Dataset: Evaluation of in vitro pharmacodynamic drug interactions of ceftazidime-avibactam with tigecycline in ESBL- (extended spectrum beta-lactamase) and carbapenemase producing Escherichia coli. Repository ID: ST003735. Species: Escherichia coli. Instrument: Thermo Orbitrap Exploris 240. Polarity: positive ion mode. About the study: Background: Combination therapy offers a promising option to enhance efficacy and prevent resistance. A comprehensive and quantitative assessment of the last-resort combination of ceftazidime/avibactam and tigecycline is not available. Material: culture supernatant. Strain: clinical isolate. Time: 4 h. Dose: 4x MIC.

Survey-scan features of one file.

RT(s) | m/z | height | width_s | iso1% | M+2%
655 | 297.1076 | 1.2e6 | 7 | - | -
655 | 495.0777 | 6.8e5 | 8 | - | -
656 | 218.1245 | 4.6e6 | 7 | 9 | -
656 | 148.0641 | 3.1e6 | 7 | - | -
657 | 290.2092 | 9.9e5 | 6 | - | -
657 | 288.1890 | 7.2e5 | 11 | - | -
657 | 153.0770 | 1.8e6 | 7 | - | -
657 | 149.0572 | 1.7e6 | 7 | - | -
657 | 476.2820 | 1.6e6 | 7 | 16 | -
657 | 131.0337 | 1.5e6 | 8 | - | -
657 | 130.0524 | 1.1e6 | 5 | - | -
657 | 85.0282 | 9.0e5 | 7 | - | -
658 | 502.2977 | 8.8e5 | 10 | - | -
658 | 451.2660 | 7.1e5 | 7 | - | -
658 | 277.1544 | 6.1e5 | 6 | - | -
659 | 243.1702 | 4.8e6 | 6 | 14 | -
659 | 261.1938 | 3.1e6 | 7 | - | -
659 | 244.1290 | 1.7e6 | 5 | - | -
659 | 129.1021 | 1.7e6 | 7 | - | -
659 | 84.0791 | 1.6e6 | 6 | - | -
659 | 84.0806 | 1.4e6 | 7 | - | -
659 | 295.1781 | 9.6e5 | 8 | - | -
659 | 65.0496 | 8.2e5 | 7 | - | -
659 | 228.4166 | 8.0e5 | 14 | - | -
659 | 84.0801 | 7.3e5 | 6 | - | -
659 | 148.0366 | 6.3e5 | 7 | - | -
660 | 519.3859 | 1.6e6 | 5 | 26 | -
660 | 282.1786 | 1.0e6 | 5 | - | -
660 | 416.1774 | 5.7e5 | 6 | - | -
661 | 260.1894 | 1.8e6 | 10 | - | -
661 | 428.2613 | 1.7e6 | 7 | 23 | -
661 | 299.0999 | 1.2e6 | 20 | 14 | -
661 | 456.2085 | 1.2e6 | 13 | - | -
661 | 361.7006 | 9.9e5 | 9 | 37 | -
661 | 260.1402 | 8.2e5 | 7 | - | -
661 | 546.2399 | 6.3e5 | 6 | 31 | -
662 | 528.3134 | 5.4e6 | 6 | 27 | 3
662 | 177.0868 | 2.0e6 | 7 | - | -
662 | 246.1812 | 1.0e6 | 6 | - | -
662 | 106.0497 | 7.4e5 | 11 | - | -
662 | 748.3724 | 6.4e5 | 7 | 39 | -
663 | 345.2494 | 7.0e6 | 6 | 17 | -
663 | 488.3075 | 1.7e6 | 6 | 27 | -
663 | 514.2978 | 9.1e5 | 9 | 29 | -
663 | 442.2293 | 7.7e5 | 7 | - | -
664 | 118.0861 | 6.5e6 | 17 | - | -
664 | 499.2982 | 3.8e6 | 7 | 22 | 5
664 | 343.2337 | 2.1e6 | 29 | 19 | -
664 | 120.0806 | 1.8e6 | 57 | - | -
664 | 415.1933 | 1.8e6 | 6 | 16 | -
664 | 376.1712 | 1.5e6 | 9 | - | -
664 | 201.0868 | 9.7e5 | 6 | - | -
665 | 409.2443 | 6.2e6 | 7 | 20 | 3
665 | 458.2970 | 2.4e6 | 6 | 25 | -
665 | 260.1604 | 2.0e6 | 7 | 10 | -
665 | 362.1556 | 1.4e6 | 6 | 16 | -
665 | 203.1389 | 1.2e6 | 38 | 12 | -
665 | 440.2374 | 9.9e5 | 10 | 44 | -
665 | 612.3456 | 9.7e5 | 9 | 33 | -
665 | 584.2666 | 6.5e5 | 10 | - | -
666 | 331.2337 | 4.0e6 | 7 | 16 | -
666 | 485.3078 | 1.2e6 | 8 | 24 | -
666 | 189.0869 | 8.4e5 | 6 | - | -
666 | 737.3564 | 6.9e5 | 8 | 35 | -
667 | 302.1708 | 4.5e6 | 9 | 14 | -
667 | 354.1149 | 8.7e5 | 7 | - | -
668 | 319.1398 | 4.9e6 | 10 | 16 | -
668 | 446.7351 | 3.8e6 | 10 | 40 | -
668 | 618.3236 | 2.9e6 | 11 | 29 | 6
668 | 343.1610 | 2.0e6 | 18 | 19 | -
668 | 446.2428 | 1.8e6 | 9 | 18 | 7
668 | 390.2115 | 1.5e6 | 12 | 43 | -
668 | 610.2821 | 1.4e6 | 28 | - | -
668 | 499.2507 | 1.3e6 | 8 | 24 | -
668 | 324.1186 | 8.7e5 | 8 | 14 | -
668 | 568.2718 | 8.2e5 | 16 | - | -
668 | 543.2402 | 8.1e5 | 9 | 35 | -
669 | 412.1712 | 4.9e6 | 6 | 17 | -
669 | 72.0806 | 4.1e6 | 12 | - | -
669 | 173.0919 | 9.0e5 | 7 | - | -
669 | 423.2600 | 6.6e5 | 9 | 37 | -
670 | 166.0861 | 7.3e6 | 19 | - | -
670 | 190.1185 | 3.2e6 | 7 | 8 | -
670 | 389.2392 | 1.4e6 | 8 | 18 | -
670 | 354.1770 | 7.8e5 | 7 | 21 | -
670 | 368.1463 | 6.7e5 | 8 | - | -
671 | 603.3340 | 1.6e6 | 16 | 35 | -
672 | 288.1944 | 1.3e6 | 7 | - | -
672 | 260.1885 | 9.6e5 | 10 | - | -
672 | 282.1787 | 6.6e5 | 8 | - | -
672 | 625.2936 | 5.9e5 | 12 | - | -
673 | 289.2001 | 2.8e6 | 8 | 8 | 6
673 | 274.2124 | 1.9e6 | 8 | 20 | -
673 | 231.0974 | 5.9e5 | 15 | - | -
674 | 118.0861 | 6.1e6 | 41 | - | -
674 | 150.0582 | 4.5e6 | 18 | - | -
674 | 375.2236 | 3.5e6 | 6 | 16 | -
675 | 148.0603 | 5.0e6 | 14 | - | -
675 | 376.1713 | 3.4e6 | 8 | 20 | -
676 | 387.1873 | 1.7e6 | 12 | 15 | -
676 | 207.0974 | 8.7e5 | 9 | - | -
676 | 690.4022 | 7.4e5 | 9 | 41 | -
677 | 201.0869 | 4.0e6 | 6 | 8 | -
677 | 313.1743 | 2.7e6 | 7 | 29 | -
677 | 604.2817 | 1.2e6 | 7 | 29 | -
677 | 225.1233 | 1.1e6 | 9 | - | -
678 | 625.3408 | 5.1e6 | 9 | 30 | 5
678 | 70.0650 | 4.6e6 | 16 | - | -
678 | 342.1770 | 3.8e6 | 8 | 17 | -
678 | 317.2181 | 1.8e6 | 9 | - | -
679 | 240.0979 | 9.7e5 | 6 | 13 | -
679 | 665.3609 | 7.0e5 | 6 | 32 | 100
679 | 410.1644 | 6.0e5 | 6 | 17 | -
680 | 334.1795 | 2.1e6 | 8 | 32 | -
680 | 375.2059 | 2.0e6 | 10 | 19 | -
680 | 321.1919 | 9.6e5 | 12 | 26 | -
680 | 388.1825 | 8.5e5 | 11 | 16 | -
681 | 601.3409 | 1.9e6 | 7 | 23 | -
681 | 584.3395 | 1.5e6 | 9 | 26 | -
681 | 746.3819 | 1.2e6 | 8 | 38 | -
681 | 156.1494 | 5.9e5 | 12 | - | -
681 | 472.2035 | 5.8e5 | 11 | - | -
682 | 70.0650 | 4.6e6 | 4 | - | -
682 | 641.3761 | 1.2e6 | 11 | 37 | -
682 | 375.2348 | 1.0e6 | 8 | 16 | -
682 | 120.0654 | 4.2e6 | 9 | - | -
682 | 72.0806 | 4.2e6 | 28 | - | -
682 | 255.1338 | 6.4e5 | 8 | - | -
683 | 166.0861 | 7.1e6 | 12 | - | -
683 | 558.3239 | 2.9e6 | 8 | 24 | 6
683 | 218.1134 | 1.9e6 | 6 | - | -
684 | 486.2919 | 1.7e6 | 9 | 25 | -
684 | 241.0794 | 1.7e6 | 6 | - | -
685 | 451.2296 | 5.8e5 | 9 | - | -
686 | 320.1450 | 7.9e5 | 8 | 16 | -
686 | 156.0766 | 7.1e5 | 11 | - | -
687 | 501.2299 | 6.5e5 | 13 | 22 | -
687 | 237.1344 | 5.9e5 | 10 | - | -
687 | 256.1423 | 5.8e5 | 8 | - | -
688 | 403.2298 | 4.2e6 | 8 | 20 | -
688 | 84.0800 | 6.1e5 | 4 | - | -
689 | 166.0861 | 7.1e6 | 8 | - | -
689 | 476.2823 | 5.0e6 | 7 | 21 | -
689 | 278.1530 | 1.1e6 | 9 | 13 | -
689 | 312.1665 | 7.5e5 | 10 | - | -
690 | 485.2350 | 1.4e6 | 13 | 21 | -
690 | 356.1926 | 8.4e5 | 13 | 18 | -
690 | 376.1712 | 7.4e5 | 7 | 21 | -
690 | 517.2248 | 7.1e5 | 10 | 24 | -
690 | 402.2456 | 6.6e5 | 13 | - | -
690 | 408.2222 | 6.6e5 | 8 | - | -
691 | 261.1938 | 2.4e6 | 6 | - | -
691 | 440.1660 | 9.7e5 | 6 | 31 | -
691 | 601.7932 | 6.0e5 | 8 | 61 | -
691 | 373.2443 | 5.9e5 | 10 | 25 | -
692 | 226.0821 | 1.8e6 | 8 | 10 | -
692 | 282.1786 | 1.5e6 | 9 | 12 | -
692 | 472.2146 | 1.2e6 | 7 | 17 | -
692 | 643.3518 | 7.0e5 | 7 | - | -
692 | 259.1289 | 6.3e5 | 8 | - | -
693 | 260.1867 | 2.4e6 | 7 | - | -
693 | 260.2037 | 2.3e6 | 8 | - | -
693 | 542.2563 | 1.8e6 | 13 | 26 | -
693 | 74.0599 | 1.5e6 | 5 | - | -
693 | 260.1836 | 1.0e6 | 5 | - | -
693 | 564.2381 | 7.5e5 | 9 | - | -
693 | 632.3356 | 6.2e5 | 7 | 29 | -
693 | 133.0606 | 5.8e5 | 7 | - | -
694 | 242.1862 | 3.8e6 | 12 | - | -
694 | 519.3859 | 3.5e6 | 7 | 25 | -
694 | 602.3248 | 1.3e6 | 7 | 32 | -
695 | 261.1937 | 3.1e6 | 6 | 10 | -
695 | 147.1127 | 1.2e6 | 17 | - | -
695 | 86.0947 | 7.4e5 | 11 | - | -
695 | 65.0496 | 6.6e5 | 11 | - | -
695 | 70.0650 | 4.4e6 | 12 | - | -
695 | 597.3346 | 4.4e6 | 9 | 31 | 6
695 | 810.3613 | 2.4e6 | 11 | 38 | 11
695 | 294.1670 | 1.8e6 | 12 | - | -
695 | 554.3038 | 1.8e6 | 8 | 25 | -
695 | 357.2494 | 1.1e6 | 15 | 29 | -
695 | 379.2084 | 7.6e5 | 10 | 19 | -
695 | 416.2613 | 5.7e5 | 8 | - | -
696 | 243.1894 | 5.9e5 | 13 | - | -
697 | 205.0817 | 2.7e6 | 6 | 9 | -
697 | 630.2719 | 8.9e5 | 8 | 31 | -
697 | 248.1240 | 8.0e5 | 7 | - | -
698 | 148.0603 | 2.1e6 | 14 | 7 | -
699 | 271.0898 | 4.8e6 | 7 | 11 | -
699 | 90.0548 | 3.9e6 | 19 | 5 | -
699 | 497.2085 | 1.9e6 | 6 | 20 | -
699 | 74.0599 | 1.5e6 | 14 | - | -
699 | 250.1053 | 1.1e6 | 6 | - | -
700 | 375.2235 | 4.2e6 | 7 | 18 | -
700 | 287.0637 | 8.6e5 | 7 | - | -
701 | 166.0861 | 6.8e6 | 11 | - | -
701 | 72.0806 | 3.8e6 | 17 | - | -
701 | 417.2453 | 2.3e6 | 10 | - | -
701 | 504.2770 | 2.1e6 | 7 | 21 | -
702 | 249.1451 | 2.5e6 | 9 | 25 | -
702 | 497.2825 | 2.3e6 | 7 | 18 | -
702 | 347.2288 | 1.6e6 | 10 | 18 | -
702 | 350.1556 | 8.7e5 | 7 | 16 | -
703 | 418.2181 | 1.5e6 | 9 | 25 | -
703 | 317.1453 | 1.1e6 | 8 | 17 | -
703 | 374.1556 | 7.6e5 | 8 | - | -
703 | 444.2814 | 6.1e5 | 8 | 24 | -
704 | 362.1556 | 1.8e6 | 12 | 20 | -
704 | 257.1607 | 8.8e5 | 8 | 31 | -
704 | 189.0869 | 8.7e5 | 8 | 11 | -
704 | 187.0712 | 5.8e5 | 10 | - | -
705 | 295.0956 | 4.1e6 | 6 | 12 | 4
705 | 157.0799 | 2.4e6 | 3 | - | -
705 | 553.2906 | 1.3e6 | 9 | 56 | -
705 | 376.1713 | 1.1e6 | 7 | 19 | -
705 | 573.2508 | 9.0e5 | 11 | 24 | -
705 | 294.7074 | 5.7e5 | 7 | 29 | -
706 | 299.1000 | 5.6e6 | 9 | 11 | -
706 | 184.0732 | 1.6e6 | 13 | - | -
706 | 331.2337 | 1.3e6 | 9 | - | -
706 | 373.1716 | 7.7e5 | 7 | - | -
706 | 346.2212 | 7.3e5 | 7 | - | -
707 | 74.0235 | 3.4e6 | 4 | - | -
707 | 157.0736 | 1.4e6 | 4 | - | -
707 | 544.3196 | 6.2e5 | 6 | 28 | -
708 | 306.1592 | 5.5e6 | 8 | 10 | 6
708 | 116.0341 | 5.1e6 | 6 | 4 | -
708 | 416.1594 | 2.5e6 | 6 | 20 | 5
708 | 471.2923 | 1.3e6 | 10 | 18 | -
708 | 156.0720 | 1.2e6 | 6 | - | -
708 | 427.1821 | 7.8e5 | 10 | 17 | -
708 | 138.0580 | 6.8e5 | 6 | - | -
708 | 135.0480 | 2.0e6 | 6 | 16 | -
708 | 70.0286 | 8.7e5 | 6 | - | -
709 | 441.2088 | 6.3e5 | 6 | - | -
710 | 166.0861 | 6.6e6 | 6 | - | -
711 | 156.0807 | 2.0e6 | 11 | 12 | 48
711 | 156.1036 | 6.9e5 | 11 | - | -
711 | 460.2511 | 6.2e5 | 7 | - | -
713 | 90.0548 | 3.8e6 | 5 | - | -
713 | 163.0711 | 1.4e6 | 4 | - | -
713 | 526.2979 | 6.9e5 | 7 | 30 | -
714 | 294.1671 | 4.6e6 | 13 | 14 | -
714 | 150.0582 | 3.8e6 | 9 | - | -
714 | 157.0736 | 2.8e6 | 12 | - | -
714 | 274.1950 | 1.1e6 | 7 | - | -
715 | 95.0603 | 6.1e5 | 15 | - | -
716 | 205.0818 | 4.5e6 | 7 | 8 | -
716 | 361.2444 | 1.2e6 | 6 | - | -
716 | 70.0638 | 8.3e5 | 9 | - | -
716 | 187.0712 | 7.8e5 | 6 | - | -
716 | 115.0879 | 6.2e5 | 12 | - | -
716 | 407.2285 | 6.2e5 | 7 | - | -
717 | 70.0650 | 4.5e6 | 23 | - | -
717 | 275.1844 | 2.2e6 | 9 | 9 | -
717 | 156.0724 | 1.5e6 | 14 | - | -
717 | 448.1824 | 6.2e5 | 10 | - | -
718 | 235.1189 | 4.4e6 | 9 | 10 | -
718 | 411.2166 | 3.9e6 | 18 | 40 | -
718 | 72.0806 | 3.8e6 | 7 | - | -
718 | 175.1440 | 2.4e6 | 7 | - | -
718 | 120.0806 | 1.6e6 | 12 | - | -
718 | 100.0756 | 1.1e6 | 94 | - | -
718 | 375.2346 | 9.1e5 | 14 | 18 | -
718 | 821.4252 | 9.1e5 | 11 | - | -
718 | 254.1268 | 8.7e5 | 10 | - | -
719 | 498.3034 | 6.3e5 | 7 | 37 | -
720 | 414.2710 | 1.1e6 | 7 | 17 | -
720 | 246.1876 | 2.7e6 | 7 | 9 | 54
720 | 246.1741 | 2.4e6 | 8 | - | -
720 | 331.2337 | 1.3e6 | 7 | 18 | -
720 | 469.2765 | 1.2e6 | 7 | 20 | -
720 | 246.2347 | 6.8e5 | 8 | - | -
721 | 491.3548 | 4.5e6 | 6 | 26 | -
721 | 247.1786 | 3.2e6 | 8 | 9 | -
721 | 84.0803 | 8.3e5 | 13 | - | -
722 | 166.0861 | 6.9e6 | 8 | - | -
722 | 375.2236 | 6.1e6 | 11 | 19 | -
722 | 362.1555 | 4.8e6 | 6 | 13 | -
722 | 120.0654 | 4.0e6 | 13 | - | -
722 | 129.1021 | 1.7e6 | 8 | 10 | -
722 | 74.0599 | 1.4e6 | 29 | - | -
722 | 84.0807 | 1.1e6 | 5 | - | -
722 | 228.1705 | 6.8e5 | 10 | 13 | -
722 | 491.1980 | 6.6e5 | 6 | 24 | -
722 | 61.5457 | 6.5e5 | 7 | - | -
722 | 644.3434 | 6.0e5 | 9 | 20 | -
723 | 90.0548 | 3.9e6 | 9 | - | -
723 | 150.0583 | 3.7e6 | 6 | - | -
723 | 341.2180 | 1.3e6 | 15 | - | -
723 | 84.0791 | 8.8e5 | 9 | - | -
724 | 120.0806 | 1.6e6 | 331 | - | -
725 | 643.3399 | 1.6e6 | 9 | - | -
725 | 423.2236 | 8.4e5 | 8 | 29 | -
726 | 299.0999 | 5.8e6 | 9 | 12 | -
726 | 479.2245 | 7.1e5 | 32 | - | -
727 | 226.0821 | 6.0e6 | 7 | 9 | -
727 | 118.0861 | 5.6e6 | 14 | - | -
727 | 90.0548 | 3.7e6 | 5 | - | -
727 | 72.0806 | 3.7e6 | 6 | - | -
727 | 259.0922 | 1.8e6 | 8 | 16 | -
728 | 182.0922 | 1.3e6 | 7 | 8 | -
729 | 136.5893 | 1.0e6 | 6 | - | -
730 | 303.2023 | 5.9e6 | 7 | 12 | -
730 | 267.1086 | 5.7e5 | 9 | - | -
731 | 314.1820 | 5.9e5 | 14 | 32 | -
732 | 558.2512 | 8.5e5 | 6 | 24 | -
733 | 317.2180 | 3.5e6 | 8 | 14 | -
733 | 328.1852 | 8.0e5 | 7 | 33 | -
733 | 193.0817 | 6.9e5 | 6 | - | -
733 | 166.0861 | 6.6e6 | 11 | - | -
733 | 436.7094 | 9.8e5 | 10 | - | -
733 | 449.1875 | 7.6e5 | 7 | 26 | -
734 | 90.0548 | 3.7e6 | 6 | - | -
734 | 373.1714 | 1.2e6 | 6 | - | -
736 | 72.0806 | 4.1e6 | 38 | - | -
736 | 436.2079 | 2.5e6 | 11 | 10 | -
737 | 275.1843 | 6.7e6 | 8 | 8 | -
737 | 90.0548 | 4.0e6 | 8 | - | -
737 | 400.2300 | 3.6e6 | 7 | 20 | -
737 | 217.0817 | 1.7e6 | 6 | 8 | -
737 | 446.2606 | 1.2e6 | 18 | - | -
737 | 72.0794 | 1.0e6 | 8 | - | -
737 | 257.0745 | 6.8e5 | 7 | - | -
737 | 234.1084 | 6.5e5 | 6 | - | -
738 | 166.0861 | 6.5e6 | 10 | - | -
738 | 547.3667 | 4.8e6 | 6 | 20 | 3
738 | 68.5472 | 8.6e5 | 8 | - | -
738 | 296.1686 | 6.5e5 | 7 | - | -
739 | 274.1270 | 7.7e5 | 7 | - | -
739 | 274.2047 | 6.0e5 | 6 | - | -
740 | 274.1982 | 2.4e6 | 4 | - | -
740 | 274.2016 | 1.0e6 | 6 | - | -
741 | 322.1870 | 6.1e6 | 6 | 16 | -
741 | 74.0599 | 1.1e6 | 4 | - | -
741 | 561.7798 | 8.4e5 | 11 | - | -
742 | 407.2286 | 4.3e6 | 7 | 20 | -
742 | 695.3403 | 1.9e6 | 15 | 73 | -
743 | 86.0963 | 5.6e6 | 15 | - | -
743 | 70.0650 | 4.5e6 | 25 | - | -
743 | 421.1861 | 1.2e6 | 6 | - | -
743 | 442.2406 | 7.1e5 | 6 | - | -
744 | 74.0599 | 1.2e6 | 66 | - | -
744 | 365.1851 | 1.1e6 | 7 | 14 | -
744 | 343.2086 | 6.1e5 | 7 | - | -
744 | 345.2243 | 6.0e5 | 8 | - | -
745 | 267.1338 | 3.7e6 | 6 | 14 | -
745 | 460.3126 | 3.1e6 | 8 | 23 | 4
745 | 110.0712 | 6.5e5 | 7 | - | -
745 | 388.2302 | 6.3e5 | 7 | - | -
746 | 767.4033 | 8.8e5 | 9 | 41 | -
746 | 362.1555 | 3.4e6 | 6 | 17 | -
746 | 497.2588 | 1.5e6 | 10 | 50 | -
746 | 542.2562 | 1.2e6 | 6 | - | -
746 | 241.0819 | 1.1e6 | 6 | 13 | -
746 | 267.1583 | 1.0e6 | 9 | - | -
746 | 226.1549 | 1.0e6 | 8 | - | -
746 | 299.0847 | 7.9e5 | 6 | - | -
746 | 429.2453 | 7.7e5 | 11 | 17 | -
746 | 553.1983 | 6.4e5 | 5 | - | -
747 | 133.5841 | 1.1e6 | 9 | - | -
747 | 161.1283 | 1.0e6 | 6 | - | -
747 | 525.7695 | 7.1e5 | 14 | 62 | -
748 | 227.1137 | 1.6e6 | 7 | 13 | -
748 | 88.0392 | 8.5e5 | 8 | - | -
748 | 556.3193 | 6.9e5 | 7 | - | -
749 | 176.0552 | 3.3e6 | 5 | 7 | -
749 | 278.6635 | 2.0e6 | 8 | 25 | -
750 | 175.1188 | 3.9e6 | 5 | 7 | -
750 | 294.1809 | 3.8e6 | 7 | 18 | -
750 | 273.1687 | 1.9e6 | 6 | - | -
750 | 137.0910 | 1.8e6 | 6 | - | -
750 | 102.0548 | 9.3e5 | 318 | - | -
750 | 431.1881 | 6.9e5 | 6 | - | -
750 | 432.1721 | 6.1e5 | 6 | - | -
751 | 378.1505 | 2.4e6 | 6 | 16 | -
751 | 191.0661 | 1.7e6 | 6 | - | -
751 | 420.2220 | 7.1e5 | 9 | 33 | -
752 | 129.1021 | 8.3e5 | 12 | - | -
752 | 490.2506 | 5.8e5 | 8 | - | -
753 | 166.0861 | 6.3e6 | 9 | - | -
753 | 86.0963 | 5.6e6 | 5 | - | -
753 | 90.0548 | 3.9e6 | 16 | - | -
753 | 247.1785 | 2.5e6 | 7 | 8 | -
753 | 106.0497 | 6.8e5 | 94 | - | -
753 | 382.1719 | 6.7e5 | 14 | 17 | -
754 | 372.2239 | 3.6e6 | 9 | 19 | -
754 | 228.1705 | 3.4e6 | 7 | 10 | -
754 | 403.2296 | 1.3e6 | 5 | 11 | -
754 | 72.0794 | 1.1e6 | 6 | - | -
755 | 217.0818 | 4.7e6 | 5 | 8 | -
755 | 517.7721 | 2.1e6 | 9 | 57 | -
755 | 562.2777 | 1.1e6 | 13 | 58 | -
755 | 348.1398 | 8.8e5 | 6 | 17 | -
756 | 86.0963 | 5.4e6 | 7 | - | -
756 | 404.2025 | 1.5e6 | 6 | 19 | -
756 | 303.2024 | 1.2e6 | 6 | 13 | -
756 | 360.1399 | 8.7e5 | 5 | - | -
757 | 361.2079 | 6.4e6 | 6 | 16 | 2
758 | 192.0865 | 1.4e6 | 9 | 11 | -
